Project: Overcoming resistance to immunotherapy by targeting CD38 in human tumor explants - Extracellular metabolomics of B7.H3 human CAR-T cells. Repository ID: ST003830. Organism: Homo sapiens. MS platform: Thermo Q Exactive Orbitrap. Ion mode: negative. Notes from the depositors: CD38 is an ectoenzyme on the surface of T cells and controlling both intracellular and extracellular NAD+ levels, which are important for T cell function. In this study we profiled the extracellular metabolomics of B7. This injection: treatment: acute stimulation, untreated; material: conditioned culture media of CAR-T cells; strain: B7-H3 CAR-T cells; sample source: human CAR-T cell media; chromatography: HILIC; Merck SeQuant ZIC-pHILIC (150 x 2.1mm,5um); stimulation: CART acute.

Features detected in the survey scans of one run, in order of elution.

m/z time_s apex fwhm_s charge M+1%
434.825 728 2.9e5 15 - -
87.008 729 9.3e5 12 - -
391.018 729 5.9e5 11 1 14
351.037 729 4.7e5 8 - -
195.926 731 1.2e6 11 - -
97.959 731 1.0e6 11 - -
314.876 731 8.7e5 13 - -
268.996 731 8.6e5 12 - -
204.998 731 4.0e5 12 - -
272.040 731 3.1e5 12 - -
176.933 731 2.9e5 9 - -
176.916 732 1.3e6 11 - -
236.883 732 6.6e5 11 - -
292.894 732 5.7e5 13 - -
254.894 732 5.2e5 9 - -
280.890 732 2.8e5 13 - -
232.883 733 7.7e5 14 - -
288.986 734 1.6e6 11 1 6
138.970 734 1.4e6 11 - -
191.010 734 9.9e5 17 - -
134.916 734 3.6e5 18 - -
136.940 734 2.7e5 14 - -
96.934 734 2.5e5 11 - -
336.858 735 1.9e6 17 - -
85.029 735 1.8e6 8 1 6
314.863 735 1.1e6 12 1 14
218.905 735 8.3e5 14 - -
212.989 735 7.9e5 11 1 13
391.032 735 4.3e5 7 - -
296.972 735 4.2e5 9 - -
352.832 735 3.8e5 17 - -
434.812 735 3.8e5 13 - -
310.956 735 2.6e5 9 - -
87.008 737 1.3e6 32 - -
272.077 737 8.2e5 13 1 13
230.999 737 6.4e5 12 1 14
217.015 737 5.9e5 13 - -
98.967 737 5.2e5 94 - -
118.942 738 2.5e6 8 - -
293.175 738 2.1e6 197 - -
293.996 738 1.8e6 13 - -
456.807 738 5.1e5 18 - -
402.010 738 3.0e5 15 - -
236.105 739 3.1e5 80 - -
310.968 740 3.0e5 7 - -
372.970 741 2.2e6 9 1 15
371.974 741 5.8e5 9 - -
218.944 741 5.3e5 8 - -
363.037 741 5.3e5 26 1 15
238.891 741 2.8e5 7 - -
170.993 741 2.6e5 18 - -
217.984 742 5.2e5 19 - -
105.019 742 4.7e5 93 - -
177.004 742 3.6e5 19 - -
96.969 744 2.9e6 17 - -
161.045 744 2.2e6 129 - -
205.035 744 3.9e5 12 - -
175.024 745 5.1e5 13 - -
207.014 745 4.4e5 13 - -
137.024 746 3.9e5 20 - -
218.976 746 3.4e5 15 - -
387.056 746 3.0e5 14 - -
321.046 749 1.8e6 13 1 12
237.124 749 1.2e6 171 - -
277.056 749 4.7e5 14 1 11
251.041 749 2.6e5 14 - -
163.024 751 7.4e5 20 - -
381.048 751 7.1e5 20 1 13
285.154 751 5.6e5 14 1 11
305.047 751 5.5e5 18 - -
365.036 751 4.7e5 11 1 17
335.061 752 3.5e5 46 - -
261.025 754 6.6e5 14 1 10
76.970 755 1.2e6 75 - -
317.062 755 1.1e6 13 1 11
96.977 757 6.3e5 72 - -
130.051 758 6.3e5 266 - -
311.001 761 3.4e5 12 1 27
208.934 762 1.2e6 34 - -
333.046 765 6.6e5 24 1 13
372.970 765 4.6e5 32 1 14
319.030 766 1.3e6 13 1 12
313.004 766 2.8e5 42 - -
159.114 770 7.0e5 15 - -
210.931 770 5.2e5 35 - -
286.911 772 3.6e5 32 - -
174.947 772 3.5e5 54 - -
259.045 773 5.3e5 14 1 13
147.030 775 1.6e6 14 1 6
336.898 775 4.2e5 52 - -
427.053 775 3.8e5 13 1 15
359.025 775 2.6e5 18 1 23
298.913 780 3.4e5 78 - -
238.967 780 2.8e5 24 - -
261.025 783 9.4e5 20 1 11
381.031 791 6.4e5 14 1 13
276.931 792 3.8e5 88 - -
162.960 792 3.0e5 57 - -
115.999 792 2.7e5 25 - -
131.082 794 1.2e6 8 - -
240.053 798 4.4e5 9 - -
485.198 798 3.9e5 15 1 23
231.014 800 5.0e5 13 1 10
323.146 800 4.7e5 18 1 17
159.030 800 4.5e5 16 - -
321.046 803 2.9e5 13 1 12
131.082 804 1.1e6 7 - -
204.998 804 2.7e5 17 - -
123.902 805 2.9e5 103 - -
145.091 807 3.5e5 10 - -
161.009 807 3.3e5 34 - -
265.056 810 4.4e5 20 - -
154.947 811 1.8e6 34 - -
258.920 811 6.6e5 88 - -
291.054 811 3.2e5 21 - -
347.025 812 2.4e6 15 1 13
313.185 812 1.8e6 20 1 13
185.090 812 8.5e5 20 1 8
320.062 812 3.9e5 24 1 20
142.998 813 1.2e6 13 1 8
140.983 813 3.8e5 15 - -
96.969 814 1.8e6 47 - -
124.988 814 4.9e5 12 - -
129.019 815 6.7e5 14 - -
145.093 815 4.1e5 8 - -
131.082 819 1.1e6 7 - -
233.030 820 3.2e5 14 - -
217.035 822 4.2e5 13 - -
127.003 824 1.9e6 9 1 6
194.905 824 8.7e5 40 - -
341.191 825 6.3e5 8 1 9
126.056 826 9.4e5 70 1 9
115.003 826 5.4e5 14 1 7
117.019 826 3.8e5 178 - -
235.078 827 6.7e5 9 - -
293.062 827 4.2e5 12 - -
391.179 829 5.2e5 12 1 15
84.009 832 5.6e5 323 - -
164.056 833 3.3e5 74 - -
370.202 834 7.0e5 35 - -
619.306 835 4.1e5 28 1 24
173.042 835 3.3e5 6 - -
154.062 836 8.4e5 36 - -
173.116 836 4.6e5 21 - -
130.087 838 1.3e6 45 1 14
173.093 838 9.3e5 14 - -
173.164 838 4.6e5 9 - -
717.423 839 1.0e6 26 - -
891.535 839 5.0e5 24 - -
870.556 839 3.5e5 16 1 27
383.192 839 3.4e5 20 - -
173.112 840 2.2e6 20 - -
143.035 840 7.2e5 124 - -
523.332 841 6.3e5 18 1 14
251.093 841 4.3e5 24 - -
271.080 841 3.6e5 33 - -
445.192 841 3.0e5 33 - -
178.059 842 1.3e6 38 - -
211.060 842 4.0e5 40 - -
209.080 842 3.3e5 21 - -
213.084 842 2.6e5 28 - -
95.980 843 1.1e6 243 - -
869.554 843 1.0e6 17 - -
385.172 843 4.9e5 32 - -
132.079 843 4.6e5 17 - -
157.123 843 4.4e5 103 - -
705.449 843 3.3e5 18 - -
357.224 843 3.1e5 18 - -
113.072 843 2.8e5 16 - -
543.309 844 7.0e5 30 - -
138.093 844 5.0e5 17 - -
557.304 844 4.6e5 22 - -
531.334 844 4.0e5 21 1 20
112.088 844 2.6e5 17 - -
173.097 846 2.2e6 16 - -
131.077 846 3.9e5 16 - -
175.111 846 2.8e5 22 - -
173.098 847 1.7e6 6 - -
169.098 847 4.8e5 33 - -
173.079 847 3.1e5 10 - -
133.086 847 2.8e5 21 - -
173.166 848 4.2e5 15 - -
124.040 849 9.3e5 95 - -
294.179 850 3.8e5 196 - -
718.426 850 3.2e5 28 1 24
128.035 852 2.9e6 46 - -
96.977 852 7.0e5 30 - -
105.019 852 3.1e5 7 - -
565.292 854 7.3e5 16 - -
116.928 855 7.0e5 7 - -
739.404 855 2.7e5 16 1 31
76.970 856 1.2e6 239 - -
94.993 856 3.5e5 10 - -
154.947 857 2.9e6 34 - -
173.957 857 9.5e5 39 1 15
147.030 857 5.1e5 113 - -
174.954 858 6.4e5 34 - -
391.179 858 6.0e5 13 1 18
293.062 858 3.1e5 21 - -
155.947 858 2.8e5 27 - -
233.924 861 2.7e5 185 - -
232.924 862 1.7e6 183 - -
235.078 862 6.3e5 23 1 8
96.977 863 6.3e5 109 - -
313.930 863 3.1e5 14 - -
301.050 863 2.6e5 27 - -
235.953 864 2.9e5 19 - -
232.976 866 3.5e5 14 - -
286.911 868 2.7e5 172 - -
187.120 869 1.2e6 19 1 7
208.934 869 7.0e5 169 - -
210.931 869 2.7e5 167 - -
96.969 870 2.3e6 97 - -
347.025 870 1.5e6 14 1 16
272.992 870 4.2e5 18 - -
116.983 870 3.8e5 58 - -
292.891 875 4.0e5 159 - -
333.046 879 3.3e5 42 1 18
131.082 882 1.2e6 21 - -
195.905 883 2.6e6 42 1 8
116.928 883 2.1e6 38 - -
435.045 883 1.0e6 14 1 15
192.911 883 8.8e5 46 - -
196.903 883 7.1e5 42 - -
135.030 888 1.2e6 5 - -
273.882 888 1.2e6 68 - -
274.880 888 4.8e5 67 - -
94.993 888 3.7e5 29 - -
350.860 889 1.1e6 89 1 26
270.888 890 2.8e5 47 - -
149.009 893 7.2e5 12 - -
242.961 893 2.8e5 303 - -
128.035 897 2.3e6 58 - -
198.954 897 9.5e5 303 - -
276.931 897 4.4e5 175 - -
258.920 902 7.9e5 180 - -
114.933 902 6.4e5 11 - -
100.985 905 8.2e5 207 - -
299.062 914 2.8e5 22 - -
135.030 915 1.1e6 5 - -
133.014 915 3.0e5 6 - -
244.534 919 8.0e5 15 2 16
490.077 919 4.7e5 15 1 20
184.000 921 3.9e5 13 - -
372.970 921 3.0e5 106 - -
137.940 922 4.1e5 123 - -
260.873 927 3.3e5 19 - -
238.891 928 1.5e6 19 - -
336.898 928 7.3e5 127 1 27
474.842 928 3.0e5 95 - -
396.865 928 2.6e5 89 - -
101.024 929 2.5e6 13 - -
406.902 931 1.0e6 129 1 21
101.024 934 2.4e6 14 - -
135.030 934 1.3e6 5 - -
124.040 934 7.8e5 103 - -
252.924 934 6.0e5 28 - -
239.016 934 2.7e5 5 - -
484.879 936 4.7e5 107 - -
298.913 938 4.3e5 168 - -
135.945 940 1.0e6 114 - -
94.993 942 4.5e5 60 - -
105.019 946 3.0e5 126 - -
135.030 947 2.7e6 5 - -
174.947 947 7.7e5 5 - -
234.913 947 4.8e5 5 - -
239.016 947 4.2e5 5 - -
133.014 947 3.5e5 5 - -
312.890 947 2.7e5 6 - -
101.024 950 2.4e6 17 - -
310.902 950 4.8e5 159 - -
128.035 962 1.9e6 12 - -
128.035 968 1.9e6 10 - -
314.886 968 2.6e5 166 - -
101.024 969 2.1e6 13 - -
100.985 969 8.9e5 15 - -
170.997 969 3.3e5 169 - -
135.030 972 1.7e6 5 - -
133.014 972 4.0e5 5 - -
239.016 972 2.9e5 12 - -
135.030 976 9.1e5 5 - -
100.985 980 9.8e5 11 - -
328.925 986 5.1e5 167 - -
101.024 988 2.2e6 45 - -
128.035 988 2.0e6 49 - -
100.985 988 1.1e6 5 - -
116.928 989 8.2e5 50 - -
270.007 991 5.0e5 18 1 14
250.947 1004 3.9e5 171 - -
320.895 1004 3.2e5 166 - -
96.977 1005 5.1e5 19 - -
94.993 1013 5.7e5 23 - -
100.985 1014 1.2e6 26 - -
116.928 1014 8.0e5 15 - -
172.970 1014 3.9e5 189 - -
128.035 1024 1.8e6 18 - -
101.024 1024 1.8e6 8 - -
94.993 1025 5.8e5 13 - -
313.930 1028 2.9e5 33 - -
101.024 1034 1.7e6 11 - -
96.969 1034 7.8e5 15 - -
94.993 1036 5.7e5 23 - -
310.877 1037 3.1e5 35 - -
101.024 1041 1.8e6 25 - -
120.972 1042 2.9e5 27 - -
200.957 1044 2.8e5 10 - -
204.913 1044 2.5e5 76 - -
789.740 1045 2.7e5 5 - -
244.905 1046 4.6e5 50 - -
100.989 1046 2.6e5 6 - -
266.928 1048 4.9e5 10 - -
416.841 1048 3.0e5 16 - -
294.919 1049 7.8e5 9 - -
228.914 1051 5.0e5 6 - -
163.994 1051 4.7e5 10 - -
101.989 1052 9.8e5 33 - -
484.866 1052 4.2e5 8 - -
190.943 1053 1.0e6 31 - -
246.897 1053 6.9e5 33 - -
186.972 1053 5.6e5 36 - -
230.947 1053 5.0e5 11 - -
375.869 1053 3.7e5 10 - -
89.024 1054 1.4e6 45 - -
237.931 1054 7.9e5 31 - -
687.281 1054 7.2e5 13 - -
402.371 1054 6.4e5 23 - -
220.918 1054 5.3e5 8 - -
163.016 1054 3.9e5 14 - -
185.975 1054 3.9e5 9 - -
789.740 1056 2.1e6 7 - -
228.942 1056 1.7e6 19 - -
825.395 1056 1.6e6 18 - -
204.970 1056 1.4e6 34 - -
362.890 1056 1.2e6 33 - -
931.024 1056 1.1e6 9 - -
180.926 1056 8.9e5 25 - -
760.097 1056 8.3e5 10 - -
939.698 1056 5.9e5 9 - -
180.970 1056 4.7e5 11 - -
142.982 1056 3.5e5 16 - -
81.345 1056 2.8e5 11 - -
792.743 1057 2.4e6 19 - -
294.920 1057 1.8e6 9 - -
896.038 1057 1.1e6 23 - -
402.883 1057 9.5e5 16 - -
82.974 1057 9.4e5 9 - -
349.389 1057 8.1e5 18 - -
254.928 1057 6.9e5 31 - -
732.427 1058 2.8e6 14 - -
547.826 1058 2.7e6 26 - -
683.776 1058 1.5e6 11 - -
378.885 1058 1.4e6 30 - -
343.896 1058 1.2e6 22 - -
356.903 1058 1.1e6 27 - -
661.449 1058 1.1e6 25 - -
376.886 1058 9.5e5 21 - -
352.861 1058 8.9e5 24 - -
323.905 1058 7.6e5 25 - -
103.411 1058 7.6e5 24 - -
162.905 1058 4.9e5 10 - -
966.014 1059 2.4e6 14 - -
898.707 1059 2.0e6 21 - -
228.922 1059 2.0e6 27 - -
400.839 1059 1.9e6 29 - -
825.060 1059 1.6e6 18 - -
932.695 1059 1.5e6 23 - -
692.783 1059 1.5e6 26 - -
845.394 1059 1.4e6 7 3 161
944.358 1059 1.2e6 17 - -
909.711 1059 1.2e6 18 - -
655.790 1059 1.0e6 24 - -
667.282 1059 9.7e5 15 - -
795.417 1059 9.2e5 16 - -
268.909 1059 9.0e5 31 - -
228.947 1059 8.9e5 19 - -
720.766 1059 8.2e5 22 - -
823.412 1059 7.4e5 7 - -
586.817 1059 7.1e5 25 - -
648.451 1059 6.8e5 16 - -
222.926 1059 5.8e5 22 - -
93.861 1059 5.8e5 21 - -
458.825 1059 5.7e5 24 - -
474.846 1059 5.5e5 10 - -
540.818 1059 5.5e5 19 - -
163.015 1059 4.7e5 31 - -
386.880 1059 4.2e5 15 - -
860.385 1060 2.1e6 16 3 84
790.074 1060 2.0e6 14 - -
580.812 1060 2.0e6 10 - -
951.191 1060 1.9e6 18 2 58
294.920 1060 1.7e6 8 - -
91.639 1060 1.6e6 24 - -
91.637 1060 1.4e6 25 - -
768.085 1060 1.3e6 14 - -
838.728 1060 1.3e6 16 - -
334.912 1060 1.2e6 29 - -
294.886 1060 1.0e6 23 - -
782.078 1060 9.9e5 23 - -
966.347 1060 9.7e5 8 - -
315.401 1060 9.6e5 18 - -
